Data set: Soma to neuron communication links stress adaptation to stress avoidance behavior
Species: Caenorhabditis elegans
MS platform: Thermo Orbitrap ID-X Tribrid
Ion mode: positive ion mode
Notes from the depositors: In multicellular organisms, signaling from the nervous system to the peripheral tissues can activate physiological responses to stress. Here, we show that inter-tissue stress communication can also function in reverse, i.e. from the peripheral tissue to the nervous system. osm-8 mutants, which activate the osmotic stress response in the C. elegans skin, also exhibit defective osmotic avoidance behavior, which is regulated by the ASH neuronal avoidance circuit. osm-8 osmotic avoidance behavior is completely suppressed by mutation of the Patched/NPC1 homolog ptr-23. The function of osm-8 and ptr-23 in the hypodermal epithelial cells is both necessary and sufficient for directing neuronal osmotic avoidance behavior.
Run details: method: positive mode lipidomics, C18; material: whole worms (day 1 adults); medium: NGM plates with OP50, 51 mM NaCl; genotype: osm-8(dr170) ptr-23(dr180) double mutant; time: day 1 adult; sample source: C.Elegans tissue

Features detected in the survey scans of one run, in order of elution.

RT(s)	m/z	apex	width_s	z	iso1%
94	702.3960	1.4e5	21	-	-
94	489.2299	1.4e5	18	-	-
95	251.2005	7.6e5	12	1	24
95	329.1959	1.5e5	132	-	-
95	441.2094	1.4e5	129	-	-
97	361.1965	1.5e5	12	-	-
97	506.3330	1.4e5	23	-	-
98	516.2430	2.4e5	12	-	-
98	430.2798	1.7e5	146	-	-
98	422.2384	1.6e5	134	-	-
98	309.2787	1.5e5	30	-	-
98	346.1860	1.4e5	140	-	-
100	696.3870	4.8e5	24	1	46
100	559.3008	4.5e5	17	1	47
100	587.3323	3.7e5	18	1	46
100	348.2016	3.2e5	147	-	-
100	266.1499	2.7e5	11	-	-
100	492.3075	2.7e5	12	1	34
100	600.3275	2.6e5	15	-	-
100	300.1805	2.6e5	150	-	-
100	526.3005	1.4e5	11	-	-
100	540.3168	1.4e5	12	-	-
100	550.3223	1.4e5	143	-	-
101	489.2093	1.5e6	9	1	30
101	395.2062	1.0e6	12	1	24
101	467.2273	9.7e5	14	1	22
101	554.3321	8.4e5	9	1	30
101	525.2805	4.9e5	9	1	36
101	452.3216	4.4e5	14	1	29
101	568.3478	2.8e5	9	-	-
101	408.2227	2.3e5	170	-	-
101	510.2697	2.2e5	11	-	-
101	656.3555	1.8e5	17	-	-
101	321.2788	1.7e5	26	-	-
101	505.1835	1.5e5	9	-	-
103	442.2582	3.4e5	9	1	37
103	416.2642	2.2e5	58	-	-
103	272.1492	2.2e5	146	-	-
104	384.3107	8.6e5	9	1	22
104	414.2268	3.1e5	6	-	-
104	304.1754	3.0e5	336	-	-
104	857.4642	2.9e5	8	1	44
104	491.2873	2.6e5	14	-	-
104	384.3472	2.6e5	20	-	-
104	294.2063	2.4e5	12	-	-
104	476.2852	2.3e5	43	-	-
104	251.1281	2.1e5	17	-	-
104	305.2474	1.8e5	46	-	-
104	260.1492	1.5e5	132	-	-
106	288.2532	9.5e5	12	1	15
106	318.1911	8.6e5	322	-	-
106	446.3263	8.5e5	9	1	31
106	388.2416	8.1e5	9	1	20
106	298.3468	3.3e5	11	-	-
106	711.4063	2.4e5	17	-	-
106	323.1464	1.7e5	120	-	-
106	444.2954	1.5e5	52	-	-
106	336.2533	1.4e5	9	-	-
106	255.2318	1.4e5	20	-	-
107	433.1775	1.2e6	11	1	22
107	478.2354	9.6e5	14	1	33
107	564.3060	8.5e5	12	1	35
107	267.2318	8.3e5	15	1	14
107	256.2271	6.8e5	11	1	19
107	265.2162	4.5e5	33	-	-
107	450.2041	4.2e5	14	-	-
107	367.3206	2.7e5	17	-	-
107	491.2308	2.6e5	8	-	-
107	363.2209	1.8e5	146	-	-
107	452.2012	1.6e5	9	-	-
107	904.5503	1.5e5	27	-	-
109	503.3246	1.3e6	9	1	26
109	472.2903	8.4e5	12	1	25
109	294.8610	1.7e5	26	-	-
109	528.4105	1.5e5	15	-	-
109	728.4129	1.5e5	24	-	-
109	480.2802	1.4e5	138	-	-
110	323.2580	9.1e5	21	1	27
110	385.1833	2.0e5	120	-	-
110	522.2592	1.9e5	11	-	-
110	274.2740	1.5e5	122	-	-
110	778.4289	1.5e5	21	-	-
112	480.3082	1.4e6	11	1	25
112	418.2435	3.4e5	318	-	-
112	372.3108	2.9e5	12	-	-
112	323.2216	2.0e5	50	-	-
112	355.2843	1.9e5	84	-	-
113	640.3609	1.1e6	23	1	37
113	561.3639	7.4e5	15	2	69
113	422.3264	2.4e5	9	-	-
113	379.2158	2.4e5	316	-	-
113	1122.7242	2.2e5	14	-	-
113	374.3264	2.0e5	9	-	-
113	394.2435	1.9e5	318	-	-
113	678.3766	1.4e5	21	-	-
113	282.2428	1.4e5	14	-	-
113	335.1895	1.4e5	141	-	-
115	645.9374	4.2e5	17	2	72
115	340.2846	2.4e5	15	-	-
115	492.2803	2.2e5	176	-	-
115	484.3842	2.1e5	15	-	-
115	342.3002	1.9e5	23	-	-
115	315.1802	1.5e5	141	-	-
116	357.2146	6.4e5	8	2	52
116	735.4038	5.3e5	11	1	33
116	286.2740	3.7e5	14	-	-
116	268.2634	3.4e5	11	-	-
116	440.3581	3.2e5	15	1	31
116	406.2798	2.2e5	119	-	-
116	390.2122	2.1e5	147	-	-
116	341.1570	1.9e5	119	-	-
116	294.2428	1.8e5	29	-	-
116	530.3232	1.6e5	12	-	-
116	383.1676	1.6e5	137	-	-
116	672.3868	1.4e5	21	-	-
118	392.2279	4.6e5	321	-	-
118	438.2611	1.7e5	8	-	-
118	339.1413	1.6e5	52	-	-
118	313.1435	1.6e5	11	-	-
118	375.7668	1.4e5	8	-	-
120	567.3639	9.2e5	14	1	34
120	334.1860	7.7e5	319	-	-
120	476.2769	6.1e5	9	1	28
120	396.3319	3.0e5	14	-	-
120	335.2792	2.5e5	15	-	-
120	430.9606	2.3e5	27	3	72
120	605.3900	2.0e5	35	-	-
120	286.1567	1.8e5	11	-	-
120	376.2691	1.6e5	52	-	-
120	380.3369	1.4e5	6	-	-
120	374.5784	1.4e5	14	-	-
121	378.2122	1.2e6	321	-	-
121	468.3083	1.2e6	9	1	26
121	267.1719	1.1e6	12	1	15
121	269.2475	5.2e5	15	1	19
121	1121.7208	3.0e5	15	-	-
121	316.1754	2.5e5	408	-	-
121	328.2037	2.5e5	12	-	-
121	540.3061	2.3e5	15	-	-
121	352.3057	2.3e5	14	-	-
121	528.2718	1.9e5	6	-	-
121	424.3632	1.8e5	8	-	-
121	654.3765	1.8e5	23	-	-
123	334.1780	6.8e5	12	1	25
123	506.3235	6.4e5	11	1	27
123	291.2530	4.7e5	12	-	-
123	301.1646	2.0e5	149	-	-
123	277.2162	1.8e5	35	-	-
123	468.3893	1.4e5	12	-	-
124	398.3265	3.2e5	14	1	23
124	923.5106	1.6e5	59	-	-
126	329.1570	1.9e5	122	-	-
126	327.1413	1.5e5	126	-	-
126	448.3420	1.5e5	9	-	-
126	369.1885	1.4e5	117	-	-
127	666.3769	3.7e5	17	1	36
127	682.3714	3.5e5	21	1	35
127	616.3606	3.1e5	23	-	-
127	281.1656	1.5e5	8	-	-
127	303.1931	1.4e5	18	-	-
129	426.2616	3.8e5	6	1	20
129	798.3909	1.9e5	8	-	-
129	605.8920	1.8e5	40	-	-
129	292.2246	1.6e5	9	-	-
130	579.2928	5.5e5	11	1	44
130	452.2771	5.1e5	9	-	-
130	395.0999	2.7e5	14	-	-
130	922.5069	2.4e5	71	-	-
130	326.2690	2.1e5	20	-	-
130	377.1271	1.4e5	9	-	-
132	324.2169	1.5e6	12	1	20
132	399.2505	8.8e5	11	1	24
132	317.1150	7.9e5	11	1	22
132	332.3312	5.0e5	12	1	35
132	698.4030	2.5e5	32	-	-
132	678.3972	1.5e5	11	-	-
133	258.2427	6.6e5	12	1	17
133	386.3264	3.4e5	9	-	-
135	668.3927	2.8e5	46	-	-
135	314.2689	2.4e5	12	-	-
135	586.4528	1.5e5	20	-	-
136	692.3922	4.8e5	20	1	40
136	316.2846	3.6e5	12	-	-
136	634.3707	2.5e5	8	-	-
136	542.4263	2.4e5	15	-	-
136	566.3216	2.4e5	21	1	36
136	351.2528	2.3e5	18	-	-
136	812.4213	1.9e5	6	-	-
136	739.9717	1.8e5	32	-	-
136	520.8169	1.5e5	27	-	-
138	295.2631	3.8e5	21	-	-
138	498.4000	3.6e5	15	1	27
138	320.2584	2.7e5	12	-	-
138	391.3206	2.4e5	21	-	-
138	643.3804	2.0e5	29	-	-
138	906.5120	2.0e5	85	-	-
138	494.2963	1.7e5	116	-	-
139	440.2771	6.1e5	8	-	-
139	598.3821	3.1e5	9	2	55
139	351.2894	2.4e5	65	-	-
139	344.2068	2.4e5	119	-	-
139	438.2697	2.1e5	91	-	-
139	730.4286	1.9e5	29	-	-
139	506.3326	1.5e5	71	-	-
139	318.2275	1.5e5	135	-	-
139	299.2581	1.4e5	59	-	-
139	450.3061	1.4e5	138	-	-
141	424.3421	6.0e5	9	1	31
141	454.3738	4.5e5	15	1	24
141	434.2747	2.5e5	119	-	-
141	636.3868	2.0e5	14	-	-
141	530.3596	1.7e5	8	-	-
141	443.2553	1.6e5	11	-	-
142	502.2926	1.3e6	8	1	26
142	300.3260	2.4e5	12	-	-
142	418.2799	2.3e5	122	-	-
142	532.3384	1.4e5	9	-	-
144	706.4079	7.0e5	20	1	45
144	642.3769	5.3e5	30	-	-
144	682.4078	5.1e5	29	1	43
144	504.3064	3.0e5	11	-	-
144	367.1727	1.4e5	134	-	-
145	410.3476	4.5e5	17	1	24
145	466.3012	1.4e5	88	-	-
147	362.2173	9.6e5	321	-	-
147	513.8091	4.1e5	8	2	55
147	674.4024	3.8e5	17	1	43
147	655.3982	2.7e5	27	2	80
147	1026.6111	2.4e5	8	-	-
148	272.2948	4.8e5	9	-	-
148	337.2738	3.9e5	11	-	-
148	349.2949	3.7e5	15	-	-
148	500.2749	3.6e5	8	-	-
148	366.3214	2.9e5	15	-	-
148	581.3796	1.9e5	8	-	-
148	290.1962	1.9e5	119	-	-
150	296.2584	7.6e5	12	1	20
150	305.2687	6.6e5	14	1	21
150	542.3218	6.6e5	9	1	31
151	440.2772	7.5e5	8	-	-
151	322.2952	1.7e5	14	-	-
151	319.1946	1.6e5	138	-	-
151	327.2510	1.5e5	21	-	-
151	350.3265	1.4e5	17	-	-
151	377.2364	1.4e5	113	-	-
153	258.2216	2.8e5	12	-	-
153	360.2017	2.2e5	144	-	-
153	396.2227	1.5e5	135	-	-
153	898.5072	1.4e5	132	1	64
155	692.4129	2.8e5	8	-	-
155	432.2955	2.8e5	59	-	-
155	756.4444	2.7e5	24	-	-
155	842.4529	2.4e5	8	-	-
155	502.2739	1.6e5	12	-	-
155	604.3594	1.5e5	55	-	-
156	580.3605	4.8e5	15	1	38
156	622.3711	4.4e5	9	1	43
156	556.4419	2.5e5	20	-	-
156	261.2424	1.7e5	14	-	-
156	397.1832	1.4e5	128	-	-
158	372.3472	3.5e5	15	-	-
158	634.4525	2.0e5	15	-	-
158	600.4683	1.6e5	29	-	-
158	534.3274	1.4e5	82	-	-
158	403.2326	1.4e5	55	-	-
158	504.3168	1.4e5	87	-	-
159	352.2330	2.9e5	62	-	-
159	706.4289	1.8e5	18	-	-
161	618.3764	8.9e5	26	1	39
161	326.3782	3.6e5	11	-	-
161	512.4156	3.3e5	23	-	-
161	590.4263	2.4e5	12	-	-
161	366.2486	1.5e5	59	-	-
161	425.2146	1.4e5	117	-	-
161	258.2791	1.4e5	9	-	-
161	724.4190	1.4e5	29	-	-
162	667.9505	1.5e6	15	2	93
162	445.6360	6.0e5	14	3	74
162	1334.8937	3.8e5	14	-	-
162	636.3867	2.5e5	9	-	-
162	684.3866	2.0e5	24	-	-
164	306.2403	5.5e5	12	1	23
164	506.2869	5.3e5	8	1	31
164	564.2951	3.8e5	6	-	-
164	546.3999	2.7e5	15	-	-
164	592.3270	2.4e5	9	-	-
164	378.2485	2.0e5	147	-	-
164	515.3839	1.7e5	8	-	-
165	1165.7469	1.1e6	14	1	67
165	662.4029	5.7e5	15	1	36
165	346.2740	4.3e5	12	-	-
165	468.3894	3.6e5	21	-	-
165	389.2539	3.5e5	8	-	-
165	700.4182	3.3e5	21	1	33
165	570.8248	3.0e5	17	2	60
165	502.3738	2.1e5	18	-	-
167	399.1992	1.5e5	114	-	-
167	369.2268	1.4e5	280	-	-
168	325.2737	5.7e5	9	-	-
168	488.2747	3.3e5	8	-	-
168	660.3869	3.1e5	30	-	-
168	352.1966	1.8e5	242	-	-
168	458.3475	1.6e5	21	-	-
170	424.3633	4.3e5	23	1	24
170	307.2631	3.0e5	36	-	-
170	434.2383	2.4e5	312	-	-
170	714.4339	2.2e5	18	-	-
170	694.4078	2.0e5	18	-	-
170	332.1704	1.6e5	138	-	-
171	530.3216	1.2e6	9	1	29
171	644.3923	7.3e5	27	1	41
171	594.3765	3.4e5	11	1	48
171	568.3370	2.8e5	11	-	-
171	538.3129	2.7e5	6	-	-
171	380.3370	2.3e5	20	-	-
171	764.4331	1.9e5	15	-	-
171	454.8141	1.4e5	6	-	-
173	592.3600	3.6e5	18	1	34
173	608.3933	2.1e5	18	-	-
173	393.7551	1.9e5	11	-	-
173	376.1966	1.7e5	330	-	-
174	400.3420	7.2e5	9	1	33
174	786.5032	6.8e5	9	1	42
174	732.4233	2.0e5	20	-	-
174	624.3867	1.9e5	12	-	-
174	327.3370	1.6e5	8	-	-
176	309.2788	7.2e5	27	1	24
176	272.2584	6.6e5	11	-	-
176	571.3268	1.9e5	6	-	-
176	363.3106	1.9e5	29	-	-
176	364.3421	1.7e5	12	-	-
176	786.4549	1.4e5	29	-	-
176	278.1598	1.4e5	131	-	-
177	402.3577	1.4e6	11	1	25
177	322.2740	1.1e6	11	1	23
177	457.3998	6.1e5	8	-	-
177	670.4078	4.5e5	26	1	35
177	694.4286	4.2e5	12	1	50
177	610.3710	3.2e5	14	-	-
177	708.4237	2.9e5	35	1	54
177	446.3116	1.4e5	114	-	-
179	606.3764	1.5e6	18	-	-
179	636.3869	1.1e6	8	1	39
179	661.3909	1.4e5	29	-	-
180	732.4445	3.7e5	11	1	41
180	319.2843	3.3e5	21	-	-
180	423.2197	2.7e5	14	-	-
180	392.2643	2.7e5	64	-	-
180	304.2118	1.7e5	68	-	-
180	488.2741	1.7e5	6	-	-
182	615.3462	6.5e5	18	1	38
182	492.3245	4.2e5	8	-	-
182	632.8770	1.6e5	18	-	-
182	294.1911	1.4e5	116	-	-
182	669.4554	1.4e5	14	-	-
183	702.9531	6.1e5	14	-	-
183	607.3799	5.7e5	17	-	-
183	557.2928	4.9e5	15	1	34
183	579.2747	3.6e5	17	-	-
183	746.4391	2.8e5	14	1	38
183	534.3545	2.1e5	9	-	-
183	688.5201	1.7e5	14	-	-
185	494.2866	3.6e5	6	-	-
185	1335.8969	3.0e5	15	1	39
185	525.3534	2.5e5	12	-	-
185	644.4941	2.3e5	11	-	-
185	311.1463	1.5e5	129	-	-
186	518.3216	2.2e5	6	-	-
188	1165.7467	1.3e6	9	1	64
188	389.2537	3.5e5	8	-	-
188	270.2791	2.8e5	6	-	-
188	422.2748	2.1e5	140	-	-
188	295.1151	1.5e5	106	-	-
189	676.4183	1.4e6	12	1	46
189	703.4549	4.4e5	14	2	47
189	600.4682	2.5e5	14	-	-
189	787.5264	2.5e5	14	2	86
189	633.3960	2.5e5	15	-	-
189	281.2475	2.4e5	169	-	-
189	428.3733	2.1e5	23	-	-
189	483.4084	1.8e5	24	-	-
189	469.6400	1.7e5	8	-	-
189	1404.8991	1.6e5	11	1	115
191	755.4685	3.4e5	8	-	-
191	525.6879	3.3e5	14	-	-
191	622.4086	2.2e5	20	1	42
191	320.2559	2.0e5	8	-	-
191	416.3733	1.4e5	12	-	-
193	556.4420	2.7e5	15	-	-
193	748.4564	1.8e5	12	-	-
193	692.4129	1.7e5	41	-	-
193	718.4289	1.4e5	67	-	-
194	502.2904	7.7e5	8	-	-
194	438.3788	7.6e5	29	1	29
194	674.4021	2.5e5	27	-	-
194	686.4020	1.7e5	35	-	-
196	896.4636	9.6e5	8	1	47
196	608.3925	9.1e5	11	1	29
196	1008.7006	7.9e5	8	1	49
196	684.4234	7.7e5	27	1	46
